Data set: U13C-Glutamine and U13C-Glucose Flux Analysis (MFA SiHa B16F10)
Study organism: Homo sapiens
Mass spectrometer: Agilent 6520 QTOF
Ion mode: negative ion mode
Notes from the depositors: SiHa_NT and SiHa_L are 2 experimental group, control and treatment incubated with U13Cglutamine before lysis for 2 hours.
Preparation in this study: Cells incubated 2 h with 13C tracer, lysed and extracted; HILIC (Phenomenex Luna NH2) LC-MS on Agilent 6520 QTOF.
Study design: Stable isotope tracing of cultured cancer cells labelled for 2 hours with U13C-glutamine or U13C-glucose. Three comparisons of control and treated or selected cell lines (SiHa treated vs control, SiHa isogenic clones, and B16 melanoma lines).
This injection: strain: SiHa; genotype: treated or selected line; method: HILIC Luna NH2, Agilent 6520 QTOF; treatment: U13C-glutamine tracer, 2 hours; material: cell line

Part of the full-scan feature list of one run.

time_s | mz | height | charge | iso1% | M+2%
1903 | 175.043 | 4.2e4 | - | - | -
1903 | 207.070 | 2.0e4 | - | - | -
1922 | 208.071 | 3.5e3 | - | - | -
1926 | 285.048 | 3.3e3 | - | - | -
1962 | 247.044 | 4.3e3 | - | - | -
1998 | 193.055 | 3.2e3 | - | - | -
2000 | 966.003 | 6.3e4 | 1 | 25 | -
2000 | 119.035 | 4.4e4 | 1 | 7 | -
2000 | 955.974 | 3.7e4 | 1 | 19 | 32
2000 | 805.987 | 3.2e4 | 1 | 16 | -
2000 | 1040.041 | 2.9e4 | - | - | -
2000 | 982.995 | 1.0e4 | 1 | 17 | -
2000 | 996.010 | 8.9e3 | 1 | 21 | -
2000 | 999.922 | 5.7e3 | - | - | -
2000 | 1001.920 | 5.1e3 | - | - | -
2000 | 255.233 | 4.2e3 | - | - | -
2000 | 705.990 | 4.2e3 | - | - | -
2001 | 285.104 | 4.7e3 | - | - | -
2003 | 154.952 | 3.0e4 | - | - | -
2003 | 136.942 | 7.4e3 | - | - | -
2003 | 263.011 | 6.8e3 | - | - | -
2003 | 248.978 | 4.3e3 | - | - | -
2003 | 174.962 | 4.3e3 | - | - | -
2004 | 172.963 | 4.4e4 | - | - | -
2005 | 155.952 | 3.5e3 | - | - | -
2006 | 207.076 | 1.9e4 | 1 | 15 | 10
2006 | 208.943 | 5.3e3 | - | - | -
2007 | 335.910 | 5.5e3 | - | - | -
2008 | 154.957 | 2.9e4 | - | - | -
2008 | 263.015 | 6.2e3 | - | - | -
2008 | 248.982 | 4.8e3 | - | - | -
2008 | 331.275 | 4.6e3 | 1 | 29 | -
2008 | 405.164 | 4.0e3 | 1 | 30 | 15
2009 | 271.109 | 4.7e3 | - | - | -
2009 | 357.005 | 3.3e3 | - | - | -
2010 | 337.906 | 5.5e3 | - | - | -
2010 | 59.022 | 3.6e3 | - | - | -
2012 | 175.053 | 4.1e4 | - | - | -
2012 | 207.080 | 1.9e4 | - | - | -
2013 | 172.967 | 4.7e4 | 1 | 11 | -
